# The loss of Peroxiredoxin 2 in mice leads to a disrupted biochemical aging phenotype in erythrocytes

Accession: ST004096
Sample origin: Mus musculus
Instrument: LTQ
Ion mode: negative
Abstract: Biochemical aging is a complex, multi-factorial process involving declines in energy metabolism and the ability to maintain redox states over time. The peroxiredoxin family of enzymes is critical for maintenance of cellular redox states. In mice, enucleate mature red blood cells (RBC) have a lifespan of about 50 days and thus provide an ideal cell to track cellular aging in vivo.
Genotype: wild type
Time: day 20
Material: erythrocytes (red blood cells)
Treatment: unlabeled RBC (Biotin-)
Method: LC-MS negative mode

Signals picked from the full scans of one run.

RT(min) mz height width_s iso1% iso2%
2.45 238.1 3.3e3 2 - -
2.45 210.1 1.7e3 3 - -
2.45 246.9 1.5e3 5 - -
2.47 418.4 1.3e3 4 - -
2.48 417.2 2.8e3 3 - -
2.49 358.2 1.8e3 2 - -
2.49 312.3 1.3e3 7 - -
2.49 315.9 1.1e3 5 - -
2.50 126.2 1.1e4 2 - -
2.50 272.1 1.6e3 4 - -
2.51 301.0 9.9e2 11 - -
2.51 270.2 9.8e2 4 - -
2.52 237.1 1.6e3 6 - -
2.53 427.3 5.6e3 2 26 9
2.53 433.1 1.3e3 5 - -
2.53 217.1 1.2e3 5 - -
2.53 204.2 1.2e3 13 - -
2.54 148.1 3.3e3 3 - -
2.54 216.1 1.0e3 3 - -
2.56 328.0 1.2e3 4 - -
2.57 252.2 9.6e2 13 - -
2.58 257.2 1.5e3 4 - -
2.58 244.1 1.3e3 4 - -
2.59 329.3 1.3e3 3 - -
2.59 156.2 1.2e3 13 - -
2.59 266.5 1.1e3 9 - -
2.59 452.6 9.6e2 2 - -
2.59 373.5 9.5e2 12 - -
2.59 243.1 2.5e3 12 - -
2.59 246.1 1.6e3 19 - -
2.59 250.2 1.3e3 6 - -
2.59 224.1 1.1e3 2 - -
2.60 357.0 5.0e3 2 13 9
2.60 557.9 1.5e3 2 43 -
2.61 378.8 1.1e3 3 - -
2.62 340.9 1.0e3 2 - -
2.62 170.3 2.2e3 7 - -
2.62 240.1 9.9e2 4 - -
2.63 228.2 1.8e3 6 - -
2.63 272.7 1.1e3 8 - -
2.64 389.2 3.2e3 3 27 -
2.65 194.2 1.9e3 5 - -
2.65 250.8 3.3e3 17 - -
2.65 267.1 1.7e3 7 - -
2.65 259.2 1.1e3 4 - -
2.65 299.1 1.0e3 7 - -
2.65 396.3 9.3e2 5 - -
2.66 328.6 1.8e3 3 - -
2.66 439.2 1.1e3 4 - -
2.66 366.5 9.8e2 2 - -
2.67 286.8 2.8e3 3 30 -
2.67 225.1 2.7e3 4 - -
2.68 312.5 2.0e3 21 - -
2.68 226.5 1.4e3 4 - -
2.69 471.3 4.9e3 2 15 -
2.69 417.4 1.7e3 4 - -
2.69 472.3 1.6e3 3 - -
2.69 418.3 1.2e3 19 - -
2.69 350.6 1.0e3 15 - -
2.72 187.1 4.4e3 3 - -
2.72 144.4 2.9e3 7 - -
2.72 230.0 1.8e3 12 - -
2.72 272.9 1.3e3 5 - -
2.72 242.4 1.2e3 6 - -
2.72 228.1 1.6e3 2 - -
2.72 367.1 1.5e3 3 - -
2.72 363.0 1.4e3 6 - -
2.72 329.5 1.1e3 6 - -
2.72 300.1 9.9e2 2 - -
2.72 224.4 9.4e2 3 - -
2.73 362.0 1.4e3 4 - -
2.73 206.1 1.3e3 6 - -
2.73 460.2 1.2e3 5 - -
2.73 258.9 1.1e3 4 - -
2.73 220.2 9.6e2 27 - -
2.74 360.0 3.2e3 4 22 -
2.74 369.2 1.0e3 2 - -
2.74 301.0 1.0e3 9 - -
2.75 203.1 3.0e3 5 - -
2.75 313.0 1.5e3 12 - -
2.75 238.1 4.6e3 2 - -
2.76 236.3 1.4e3 5 - -
2.77 246.9 1.6e3 9 - -
2.77 250.2 1.5e3 4 - -
2.77 461.3 1.1e3 5 - -
2.77 395.9 9.4e2 4 - -
2.78 228.8 7.3e3 32 - -
2.78 242.2 1.2e3 5 - -
2.78 440.6 1.1e3 8 - -
2.78 293.0 9.9e2 5 - -
2.79 178.1 1.2e4 2 - -
2.79 177.1 4.1e3 3 - -
2.80 191.2 4.0e3 2 - -
2.80 334.6 2.0e3 16 - -
2.82 434.4 9.8e2 3 - -
2.82 515.3 4.2e3 2 28 -
2.82 413.3 3.9e3 2 - -
2.82 373.5 1.0e3 3 - -
2.82 435.4 9.2e2 4 43 -
2.83 414.3 2.2e3 4 29 -
2.83 412.5 1.5e3 2 - -
2.83 372.7 1.3e3 23 - -
2.83 272.8 1.0e3 3 - -
2.85 356.7 1.3e3 12 - -
2.85 350.3 1.2e3 15 - -
2.85 328.6 1.1e3 3 - -
2.85 160.3 1.7e3 6 - -
2.86 120.5 3.9e3 3 - -
2.86 312.8 1.5e3 5 - -
2.86 264.2 1.0e3 12 - -
2.87 574.0 1.2e3 2 - -
2.88 316.5 2.0e3 20 - -
2.88 271.2 1.3e3 6 - -
2.88 222.3 1.2e3 3 - -
2.88 285.2 1.2e3 7 - -
2.88 272.3 1.1e3 2 - -
2.88 640.8 2.0e3 3 - -
2.88 142.2 1.8e3 8 - -
2.88 290.1 1.3e3 3 - -
2.88 306.1 1.2e3 4 - -
2.88 324.5 1.0e3 3 - -
2.89 421.1 8.6e3 3 30 13
2.89 242.4 3.0e3 2 - -
2.89 223.2 2.9e3 3 - -
2.89 215.9 2.5e3 2 - -
2.89 284.9 2.3e3 1 - -
2.89 220.3 2.2e3 2 - -
2.89 270.2 2.0e3 3 - -
2.89 217.0 1.9e3 3 - -
2.89 496.9 1.6e3 3 - -
2.89 268.1 1.6e3 4 - -
2.89 224.1 1.5e3 2 - -
2.89 314.2 1.5e3 5 - -
2.89 388.4 1.4e3 2 - -
2.89 468.7 1.3e3 3 - -
2.89 310.1 1.1e3 4 - -
2.89 302.0 1.1e3 3 - -
2.89 339.4 1.0e3 8 - -
2.89 286.2 9.8e2 20 - -
2.89 821.9 9.6e2 2 - -
2.90 234.0 9.2e3 2 14 -
2.90 236.0 6.6e3 2 - -
2.90 256.3 4.9e3 2 - -
2.90 215.3 4.0e3 2 - -
2.90 233.1 3.4e3 2 - -
2.90 257.3 3.2e3 3 - -
2.90 296.0 3.0e3 2 - -
2.90 321.5 2.5e3 3 - -
2.90 639.8 2.1e3 3 - -
2.90 495.6 2.0e3 2 - -
2.90 218.1 1.9e3 3 - -
2.90 210.1 1.6e3 3 - -
2.90 440.2 1.6e3 3 - -
2.90 819.0 1.6e3 3 - -
2.90 442.4 1.5e3 3 - -
2.90 341.1 1.3e3 4 - -
2.90 441.2 1.2e3 3 - -
2.90 538.8 1.1e3 3 - -
2.90 325.5 9.7e2 7 - -
2.90 383.1 9.5e2 7 - -
2.90 281.9 1.1e4 3 - -
2.90 419.1 1.1e4 3 45 -
2.90 258.0 5.9e3 3 - -
2.90 494.9 2.8e3 3 - -
2.90 641.8 2.7e3 3 - -
2.90 267.1 1.9e3 6 - -
2.90 862.9 1.5e3 2 - -
2.90 643.4 1.1e3 3 - -
2.91 360.1 2.0e3 2 - -
2.91 298.2 1.3e3 8 - -
2.91 216.2 1.2e3 3 - -
2.91 265.2 1.1e3 5 - -
2.92 362.1 9.6e2 6 - -
2.93 178.1 7.7e3 3 - -
2.93 191.1 3.0e3 2 - -
2.93 365.6 2.9e3 4 - -
2.93 387.2 1.1e3 6 - -
2.93 413.2 3.0e3 3 25 -
2.93 204.1 2.6e3 2 - -
2.93 156.1 1.1e3 7 - -
2.94 559.4 4.5e3 2 18 -
2.94 241.2 4.1e3 3 - -
2.94 316.8 1.9e3 4 - -
2.94 367.9 1.2e3 2 - -
2.94 502.3 9.5e2 3 - -
2.95 228.3 2.3e3 12 - -
2.97 120.5 3.1e3 3 - -
2.97 244.4 1.8e3 2 - -
2.97 637.1 1.1e3 5 - -
2.98 312.2 1.5e3 5 - -
2.99 340.6 1.3e3 2 - -
2.99 400.6 1.1e3 3 - -
2.99 363.3 1.1e3 5 - -
2.99 450.0 1.1e3 2 - -
2.99 372.9 1.0e3 6 - -
3.00 189.1 2.6e3 3 - -
3.00 160.3 1.9e3 3 - -
3.00 372.0 9.4e2 4 - -
3.00 228.9 7.6e3 11 - -
3.00 315.4 9.4e2 6 - -
